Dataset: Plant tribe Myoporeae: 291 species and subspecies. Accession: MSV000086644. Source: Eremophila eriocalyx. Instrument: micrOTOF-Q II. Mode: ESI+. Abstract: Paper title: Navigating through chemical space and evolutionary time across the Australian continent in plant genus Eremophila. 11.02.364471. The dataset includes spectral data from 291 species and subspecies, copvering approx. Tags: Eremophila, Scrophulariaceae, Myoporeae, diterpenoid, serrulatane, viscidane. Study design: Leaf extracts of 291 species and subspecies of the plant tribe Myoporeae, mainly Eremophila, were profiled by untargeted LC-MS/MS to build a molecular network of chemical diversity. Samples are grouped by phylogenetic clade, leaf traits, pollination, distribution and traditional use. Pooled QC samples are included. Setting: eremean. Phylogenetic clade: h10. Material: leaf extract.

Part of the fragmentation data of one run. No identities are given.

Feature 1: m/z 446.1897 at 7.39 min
peak_mz, I
131.086, 65
157.099, 123
159.085, 69
175.114, 76
185.094, 80
203.105, 999
204.109, 106
221.113, 79
245.113, 188
263.126, 98

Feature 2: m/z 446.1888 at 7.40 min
peak_mz, I
157.102, 110
159.115, 91
165.058, 83
167.034, 125
203.107, 999
204.109, 212
221.118, 85
227.065, 111
245.118, 167
263.129, 109

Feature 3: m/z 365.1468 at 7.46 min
peak_mz, I
123.078, 174
131.086, 176
137.095, 999
139.042, 207
157.096, 144
175.072, 128
199.108, 134
201.129, 163
203.097, 125
245.120, 352

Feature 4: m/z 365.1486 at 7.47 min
peak_mz, I
123.083, 139
137.097, 999
138.097, 193
139.039, 130
157.098, 121
167.028, 119
171.111, 156
199.116, 136
245.113, 338
263.129, 163

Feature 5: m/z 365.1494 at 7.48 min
peak_mz, I
122.076, 86
123.079, 120
137.095, 999
138.101, 167
139.038, 209
171.114, 123
203.104, 103
217.121, 112
227.105, 109
245.117, 303

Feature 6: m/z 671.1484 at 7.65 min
peak_mz, I
175.039, 61
177.056, 270
207.066, 999
208.068, 202
225.089, 59
303.046, 99
339.102, 110
351.102, 98
369.121, 99
370.121, 71

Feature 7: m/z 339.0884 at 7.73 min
peak_mz, I
83.049, 999
84.070, 63
97.026, 77
109.103, 104
113.020, 59
137.100, 215
138.098, 72
145.026, 154
145.056, 59
177.053, 391

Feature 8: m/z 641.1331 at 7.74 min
peak_mz, I
145.031, 60
177.053, 999
178.057, 151
195.063, 55
303.064, 134
304.067, 63
321.089, 91
339.105, 104

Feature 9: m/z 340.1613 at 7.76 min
peak_mz, I
83.049, 999
84.051, 88
109.099, 64
134.114, 75
137.097, 239
145.028, 60
161.061, 57
177.055, 119
179.074, 58
263.133, 51

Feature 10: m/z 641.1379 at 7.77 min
peak_mz, I
119.082, 45
145.033, 61
148.121, 46
169.077, 41
177.054, 999
178.058, 147
303.045, 196
303.091, 87
321.108, 63
339.107, 170

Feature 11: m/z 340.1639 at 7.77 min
peak_mz, I
83.048, 999
84.053, 82
93.068, 52
109.100, 114
134.109, 50
135.115, 44
137.093, 227
157.106, 45
165.080, 89
177.052, 106

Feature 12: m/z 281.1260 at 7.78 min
peak_mz, I
83.049, 999
97.032, 70
111.043, 40
123.051, 112
125.023, 139
137.056, 58
141.055, 105
183.066, 88
199.110, 50
217.122, 65

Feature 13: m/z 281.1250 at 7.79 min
peak_mz, I
83.048, 999
84.050, 70
95.048, 61
97.029, 69
123.043, 84
125.024, 119
128.059, 42
141.054, 91
147.080, 44
183.064, 143

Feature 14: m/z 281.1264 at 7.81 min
peak_mz, I
83.048, 999
95.049, 66
105.074, 52
123.043, 88
125.025, 245
135.084, 48
137.060, 71
141.050, 74
149.055, 53
183.071, 140

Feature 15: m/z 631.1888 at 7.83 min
peak_mz, I
81.069, 337
121.098, 136
149.095, 999
150.101, 172
167.106, 717
293.137, 232
303.049, 856
304.053, 244
311.154, 114
329.154, 296

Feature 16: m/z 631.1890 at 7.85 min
peak_mz, I
81.070, 267
121.101, 192
149.097, 976
150.101, 91
167.107, 769
293.140, 145
303.051, 999
304.049, 181
311.146, 359
329.160, 323

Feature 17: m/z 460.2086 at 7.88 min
peak_mz, I
157.104, 117
159.118, 145
165.052, 143
203.106, 999
204.110, 228
205.084, 210
227.051, 126
245.116, 164
263.121, 160
265.108, 198

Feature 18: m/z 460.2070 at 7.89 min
peak_mz, I
161.095, 84
165.055, 142
167.035, 90
175.109, 110
203.106, 999
204.111, 140
205.087, 119
245.121, 103
263.129, 94
265.110, 77

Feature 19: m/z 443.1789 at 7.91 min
peak_mz, I
131.087, 72
139.041, 77
167.038, 123
203.107, 999
204.108, 202
205.082, 143
227.051, 82
245.164, 83
263.128, 109
265.102, 130

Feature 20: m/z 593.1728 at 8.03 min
peak_mz, I
69.069, 74
97.064, 79
127.038, 80
145.053, 98
187.061, 135
207.070, 92
241.104, 132
285.069, 81
317.062, 999
318.067, 243

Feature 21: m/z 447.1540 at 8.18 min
peak_mz, I
95.049, 62
99.045, 63
127.037, 56
161.190, 47
163.039, 999
164.039, 152
178.162, 54
307.077, 85
325.087, 360
326.197, 60

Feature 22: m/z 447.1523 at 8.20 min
peak_mz, I
97.027, 74
151.076, 58
163.039, 999
164.043, 257
181.046, 91
203.104, 55
226.130, 81
245.132, 62
325.089, 217
326.101, 76

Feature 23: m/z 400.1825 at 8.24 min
peak_mz, I
123.079, 136
137.098, 139
157.104, 161
165.055, 999
167.026, 136
175.113, 139
199.109, 113
203.106, 342
227.108, 115
245.113, 335

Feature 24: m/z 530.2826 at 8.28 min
peak_mz, I
81.068, 129
95.049, 173
111.041, 139
149.097, 974
167.107, 999
203.105, 342
293.136, 185
311.150, 705
312.160, 151
329.166, 477

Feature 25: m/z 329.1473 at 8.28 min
peak_mz, I
81.069, 164
85.032, 107
93.032, 122
93.068, 226
97.029, 101
111.045, 103
121.102, 255
149.096, 999
150.103, 117
167.105, 111

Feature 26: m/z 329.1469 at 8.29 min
peak_mz, I
69.032, 100
81.036, 61
81.071, 228
85.027, 57
93.070, 210
121.102, 359
149.096, 999
167.105, 103
237.078, 72
293.150, 58

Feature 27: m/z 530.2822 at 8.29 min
peak_mz, I
81.070, 196
95.051, 171
149.096, 975
167.106, 999
203.105, 493
204.105, 130
293.137, 168
311.151, 583
312.156, 128
329.161, 557

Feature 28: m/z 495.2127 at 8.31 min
peak_mz, I
67.054, 198
95.049, 999
113.057, 113
123.082, 82
149.097, 341
149.136, 106
203.107, 513
204.118, 110
311.147, 199
312.153, 84

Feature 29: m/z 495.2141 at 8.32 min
peak_mz, I
67.053, 191
95.048, 999
149.095, 344
157.116, 73
159.084, 81
165.060, 65
185.094, 65
203.105, 438
245.118, 73
311.147, 121

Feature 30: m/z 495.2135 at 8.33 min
peak_mz, I
67.054, 117
95.049, 999
135.038, 73
149.093, 376
203.102, 371
204.109, 89
221.116, 96
245.114, 95
263.132, 74
311.142, 143

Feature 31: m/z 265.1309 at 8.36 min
peak_mz, I
81.033, 688
81.069, 89
83.049, 999
93.068, 109
109.027, 109
127.037, 178
135.087, 91
145.063, 110
149.094, 260
165.069, 91

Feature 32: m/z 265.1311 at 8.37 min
peak_mz, I
79.054, 88
81.033, 542
83.049, 999
105.068, 131
109.068, 95
119.084, 142
127.038, 98
135.079, 115
145.066, 85
149.095, 251

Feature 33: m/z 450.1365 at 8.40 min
peak_mz, I
147.080, 131
157.067, 143
159.078, 162
175.078, 999
176.076, 151
185.058, 255
203.068, 139
249.063, 156
295.073, 185
313.089, 135

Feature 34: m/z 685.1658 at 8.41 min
peak_mz, I
175.036, 96
207.065, 999
208.072, 108
317.063, 114
351.106, 68
369.113, 131
370.104, 41

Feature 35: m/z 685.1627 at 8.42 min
peak_mz, I
175.055, 62
207.065, 999
208.067, 146
317.066, 197
351.103, 70
369.116, 198

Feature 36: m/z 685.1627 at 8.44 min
peak_mz, I
175.037, 40
207.065, 999
208.070, 165
317.060, 153
351.103, 71
369.117, 136

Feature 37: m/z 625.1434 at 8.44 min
peak_mz, I
147.044, 999
148.047, 190
165.056, 63
177.054, 65
187.094, 50
233.148, 45
291.092, 79
309.108, 86
317.066, 247

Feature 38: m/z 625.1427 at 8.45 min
peak_mz, I
147.044, 999
148.049, 74
165.054, 56
177.061, 41
291.088, 154
309.092, 54
317.061, 177
318.070, 57
489.227, 40

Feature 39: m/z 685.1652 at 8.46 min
peak_mz, I
207.064, 999
208.070, 90
317.064, 109
351.108, 43
369.111, 170

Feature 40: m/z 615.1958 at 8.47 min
peak_mz, I
81.069, 330
149.097, 817
167.109, 496
168.112, 126
207.066, 118
287.055, 999
288.055, 245
293.132, 282
311.143, 175
329.161, 247

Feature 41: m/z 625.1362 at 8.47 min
peak_mz, I
76.076, 52
147.043, 999
148.048, 129
165.053, 90
206.081, 48
291.079, 84
309.089, 212
317.067, 252
317.109, 127
422.942, 50

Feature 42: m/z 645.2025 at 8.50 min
peak_mz, I
81.072, 297
121.102, 176
149.095, 765
150.095, 230
167.108, 730
293.136, 164
311.144, 386
317.065, 999
318.074, 229
329.160, 517

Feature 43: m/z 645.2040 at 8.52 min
peak_mz, I
81.070, 314
121.102, 103
149.097, 999
167.107, 848
168.106, 103
293.138, 210
311.148, 255
317.066, 994
318.066, 223
329.159, 393

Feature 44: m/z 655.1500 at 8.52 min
peak_mz, I
145.025, 53
177.057, 999
178.057, 98
187.084, 50
207.067, 66
317.068, 105
321.100, 124
339.107, 117
421.175, 59
520.175, 52

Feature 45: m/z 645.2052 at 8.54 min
peak_mz, I
81.070, 294
121.101, 103
149.096, 878
150.100, 102
167.107, 668
293.138, 183
311.148, 265
317.064, 999
318.069, 194
329.158, 275

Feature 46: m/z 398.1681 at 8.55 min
peak_mz, I
111.079, 243
157.097, 353
171.116, 337
177.053, 719
185.093, 301
197.094, 487
199.110, 479
203.106, 999
215.110, 569
243.102, 527

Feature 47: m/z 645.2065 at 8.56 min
peak_mz, I
81.069, 268
121.102, 95
149.096, 900
150.100, 86
167.107, 697
293.139, 144
311.147, 253
317.066, 999
318.070, 160
329.160, 322

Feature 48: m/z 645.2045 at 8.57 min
peak_mz, I
81.070, 245
121.101, 95
149.096, 828
150.099, 95
167.107, 715
293.138, 182
311.148, 270
317.065, 999
318.068, 178
329.160, 323

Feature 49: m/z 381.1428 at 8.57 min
peak_mz, I
143.088, 367
157.101, 296
169.103, 337
171.118, 368
177.055, 999
197.096, 384
199.112, 344
203.106, 369
215.106, 529
243.100, 415

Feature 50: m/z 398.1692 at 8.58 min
peak_mz, I
157.100, 237
159.117, 207
171.117, 224
177.054, 369
197.097, 222
199.114, 269
203.106, 999
215.108, 417
243.102, 400
261.110, 189

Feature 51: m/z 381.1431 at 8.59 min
peak_mz, I
157.102, 262
159.118, 263
169.100, 332
171.117, 376
177.055, 999
197.097, 487
199.112, 344
203.108, 411
215.106, 491
243.102, 397

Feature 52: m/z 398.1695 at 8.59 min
peak_mz, I
143.086, 164
157.099, 207
169.100, 159
171.117, 159
177.055, 406
197.098, 214
199.109, 265
203.107, 999
215.107, 360
243.103, 340

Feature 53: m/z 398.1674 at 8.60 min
peak_mz, I
157.100, 198
159.116, 169
171.115, 175
177.057, 309
197.096, 257
199.113, 157
203.106, 999
215.106, 290
225.091, 156
243.103, 215

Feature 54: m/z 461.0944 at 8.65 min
peak_mz, I
137.097, 45
149.115, 56
165.055, 189
183.075, 93
203.099, 45
243.083, 58
277.071, 48
285.074, 999
286.075, 210
456.707, 45

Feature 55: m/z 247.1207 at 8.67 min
peak_mz, I
81.069, 148
83.049, 220
91.054, 225
93.070, 159
105.071, 170
107.085, 247
135.082, 122
145.062, 205
149.097, 999
150.102, 101

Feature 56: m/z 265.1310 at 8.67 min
peak_mz, I
83.049, 317
91.054, 138
105.069, 112
107.086, 326
119.084, 88
121.101, 114
131.086, 88
135.080, 112
149.095, 999
150.100, 122

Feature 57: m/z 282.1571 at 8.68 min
peak_mz, I
83.049, 525
107.084, 199
121.101, 89
131.083, 95
135.080, 92
149.095, 999
150.100, 117
201.130, 189
229.125, 111
247.139, 172

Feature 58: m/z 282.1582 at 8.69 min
peak_mz, I
83.049, 353
91.053, 99
95.051, 73
107.085, 225
135.081, 73
149.096, 999
150.097, 93
173.058, 108
229.119, 97
247.131, 126

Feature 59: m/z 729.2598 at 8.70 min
peak_mz, I
207.067, 999
208.081, 79
219.106, 183
220.093, 48
225.074, 50
245.099, 56
351.141, 66
369.123, 155
630.492, 50

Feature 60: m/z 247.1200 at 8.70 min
peak_mz, I
83.049, 206
91.055, 120
93.071, 131
105.069, 201
107.085, 280
135.080, 115
149.096, 999
150.104, 123
168.095, 72
173.059, 71

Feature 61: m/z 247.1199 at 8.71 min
peak_mz, I
79.054, 112
83.049, 293
93.070, 168
105.069, 228
107.085, 221
121.101, 97
135.083, 140
145.065, 79
149.095, 999
150.100, 210

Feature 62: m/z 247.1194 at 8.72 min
peak_mz, I
79.054, 91
83.050, 169
91.054, 117
93.070, 153
107.085, 359
135.078, 96
145.061, 106
149.095, 999
150.101, 184
159.114, 109

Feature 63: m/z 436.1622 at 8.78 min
peak_mz, I
131.085, 267
143.085, 301
159.080, 334
165.054, 209
187.074, 631
223.053, 639
241.064, 457
283.073, 999
284.070, 238
285.072, 199

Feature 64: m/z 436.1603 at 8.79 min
peak_mz, I
131.085, 427
143.085, 345
159.080, 417
177.047, 316
187.074, 779
195.057, 301
223.051, 777
225.051, 260
241.066, 639
283.072, 999

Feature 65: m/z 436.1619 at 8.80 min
peak_mz, I
131.085, 241
143.086, 242
159.079, 345
177.045, 243
187.076, 562
223.053, 688
241.062, 547
245.113, 266
283.074, 999
285.072, 348

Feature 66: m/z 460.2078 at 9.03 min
peak_mz, I
105.031, 61
125.022, 107
137.062, 68
165.054, 999
166.055, 96
175.108, 52
183.065, 191
225.077, 74
245.122, 79
263.122, 52

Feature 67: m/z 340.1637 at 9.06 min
peak_mz, I
83.047, 186
111.046, 183
125.024, 211
135.079, 216
145.065, 311
147.079, 238
163.074, 266
191.073, 581
209.082, 999
210.083, 191

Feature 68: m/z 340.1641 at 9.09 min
peak_mz, I
85.067, 116
111.043, 215
119.086, 183
125.023, 204
145.063, 205
147.080, 250
163.076, 343
165.087, 134
191.070, 715
209.082, 999

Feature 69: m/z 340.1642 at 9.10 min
peak_mz, I
85.065, 155
111.044, 178
119.083, 195
125.025, 300
145.064, 183
147.080, 249
163.073, 309
191.070, 533
209.081, 999
210.085, 141

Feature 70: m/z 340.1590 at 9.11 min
peak_mz, I
79.055, 139
83.047, 143
125.023, 259
145.063, 156
147.081, 152
163.076, 388
181.087, 205
191.069, 532
209.082, 999
210.082, 161

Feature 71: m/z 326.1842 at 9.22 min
peak_mz, I
81.069, 378
85.064, 280
119.085, 471
133.101, 612
134.109, 999
143.087, 711
145.100, 269
171.081, 273
189.089, 306
231.138, 527

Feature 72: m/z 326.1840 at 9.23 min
peak_mz, I
81.069, 377
105.071, 291
123.045, 262
131.085, 251
133.100, 467
134.109, 999
143.083, 580
165.093, 245
185.130, 235
231.132, 459

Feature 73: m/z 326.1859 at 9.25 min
peak_mz, I
81.070, 289
85.064, 366
119.084, 361
133.101, 682
134.108, 999
143.085, 481
165.091, 314
171.081, 319
185.130, 293
231.138, 533

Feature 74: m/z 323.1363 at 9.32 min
peak_mz, I
83.049, 999
123.081, 77
133.097, 76
143.083, 103
145.063, 86
161.111, 99
171.117, 114
179.069, 68
203.109, 87
245.119, 110

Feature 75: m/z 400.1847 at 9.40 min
peak_mz, I
71.049, 187
125.095, 206
131.087, 247
137.097, 209
157.066, 314
175.075, 999
176.073, 142
177.053, 168
245.115, 154
263.130, 235

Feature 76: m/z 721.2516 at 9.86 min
peak_mz, I
187.078, 116
201.054, 999
203.109, 296
219.065, 555
237.067, 146
245.119, 141
261.074, 173
263.124, 108
279.091, 206
297.096, 152

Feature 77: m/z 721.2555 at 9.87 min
peak_mz, I
201.056, 999
202.061, 126
203.106, 249
219.065, 566
237.075, 194
245.116, 180
261.076, 200
279.088, 224
297.098, 114
305.137, 122

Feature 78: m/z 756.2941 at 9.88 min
peak_mz, I
201.054, 999
203.106, 706
219.069, 316
245.115, 901
305.134, 318
323.150, 294
365.161, 242
525.170, 302
585.191, 282
645.217, 388

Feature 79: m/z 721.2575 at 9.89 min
peak_mz, I
187.076, 99
201.055, 999
202.058, 134
203.105, 256
219.065, 498
237.077, 123
245.117, 158
261.076, 159
279.088, 162
297.094, 80

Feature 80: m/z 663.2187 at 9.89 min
peak_mz, I
111.007, 88
129.085, 80
157.070, 72
187.077, 76
201.057, 999
202.055, 104
202.095, 74
205.085, 78
219.067, 393
261.080, 70

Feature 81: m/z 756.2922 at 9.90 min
peak_mz, I
201.054, 999
203.106, 872
219.064, 340
245.117, 616
305.139, 348
365.160, 254
525.176, 312
585.198, 329
645.217, 240
663.230, 249

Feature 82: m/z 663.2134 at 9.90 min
peak_mz, I
157.063, 75
173.067, 85
201.053, 999
202.056, 218
205.083, 70
219.064, 601
220.073, 99
223.088, 82
261.077, 147
279.085, 180

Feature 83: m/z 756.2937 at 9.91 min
peak_mz, I
201.055, 999
203.106, 928
219.064, 385
245.117, 564
261.077, 219
305.140, 283
365.163, 318
525.179, 422
585.195, 248
645.217, 242

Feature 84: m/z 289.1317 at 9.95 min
peak_mz, I
119.085, 311
142.075, 320
143.085, 999
145.100, 224
157.100, 445
158.099, 203
170.106, 438
183.121, 254
185.133, 276
187.079, 298

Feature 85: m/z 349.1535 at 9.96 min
peak_mz, I
119.084, 231
134.107, 245
142.079, 215
143.085, 999
156.094, 199
157.102, 768
170.110, 329
185.132, 489
187.077, 443
229.120, 437

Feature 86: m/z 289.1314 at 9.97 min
peak_mz, I
119.086, 201
128.062, 269
131.085, 290
142.076, 406
143.085, 999
156.097, 247
157.100, 408
170.108, 241
183.117, 229
185.132, 301

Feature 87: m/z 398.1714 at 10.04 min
peak_mz, I
83.048, 999
84.051, 84
133.067, 103
149.061, 54
161.058, 51
163.075, 105
207.065, 42
220.077, 41
386.850, 40

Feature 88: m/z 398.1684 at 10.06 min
peak_mz, I
83.049, 999
84.051, 45
161.058, 88
163.075, 141
179.069, 73
189.060, 54
207.062, 169
267.079, 55

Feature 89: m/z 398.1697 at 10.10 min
peak_mz, I
83.049, 591
133.064, 136
161.059, 472
163.074, 691
164.079, 117
179.072, 141
189.054, 325
207.065, 999
208.069, 167
267.088, 406

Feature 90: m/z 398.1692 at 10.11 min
peak_mz, I
83.049, 401
161.060, 623
163.076, 945
164.079, 172
179.070, 159
189.055, 371
207.066, 999
208.069, 348
225.076, 212
267.085, 451

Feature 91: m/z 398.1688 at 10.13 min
peak_mz, I
133.063, 160
161.061, 387
163.075, 623
164.078, 70
179.071, 109
189.054, 331
207.065, 999
208.068, 123
225.074, 159
267.088, 325

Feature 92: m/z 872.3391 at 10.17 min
peak_mz, I
203.107, 516
227.104, 236
245.116, 999
305.141, 568
323.153, 273
365.157, 702
366.156, 223
397.113, 392
703.243, 296
704.218, 195

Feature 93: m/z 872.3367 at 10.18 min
peak_mz, I
203.106, 485
245.115, 885
287.126, 124
305.135, 561
323.155, 283
365.164, 999
366.164, 221
397.108, 572
398.115, 149
703.227, 329

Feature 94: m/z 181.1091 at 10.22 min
peak_mz, I
79.054, 441
81.069, 410
91.054, 404
93.070, 688
95.085, 309
107.084, 999
121.102, 603
135.117, 945
145.105, 259
163.111, 321

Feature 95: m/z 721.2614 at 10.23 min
peak_mz, I
187.076, 114
201.054, 999
202.055, 106
203.105, 150
219.064, 492
237.074, 119
245.116, 98
261.072, 145
279.082, 179
525.172, 91

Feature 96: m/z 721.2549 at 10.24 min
peak_mz, I
187.075, 200
201.055, 999
202.056, 151
203.107, 113
219.064, 499
237.077, 102
245.116, 99
261.075, 155
279.085, 115
297.098, 104

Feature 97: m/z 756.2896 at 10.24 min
peak_mz, I
201.054, 999
203.107, 473
219.066, 242
237.080, 210
245.123, 424
246.124, 140
305.145, 187
365.160, 186
525.177, 296
585.191, 219

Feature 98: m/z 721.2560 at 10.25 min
peak_mz, I
201.054, 999
203.106, 197
219.065, 520
220.074, 91
237.077, 138
245.116, 115
261.075, 157
279.083, 192
305.136, 91
525.178, 82

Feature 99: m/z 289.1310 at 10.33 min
peak_mz, I
93.067, 326
119.085, 539
128.063, 414
129.069, 355
142.075, 433
143.085, 999
155.081, 396
156.096, 407
157.102, 442
170.109, 387

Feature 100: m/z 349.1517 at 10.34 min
peak_mz, I
119.089, 338
134.110, 303
142.078, 355
143.085, 999
157.100, 887
170.110, 340
185.131, 859
187.074, 463
187.109, 277
229.121, 629
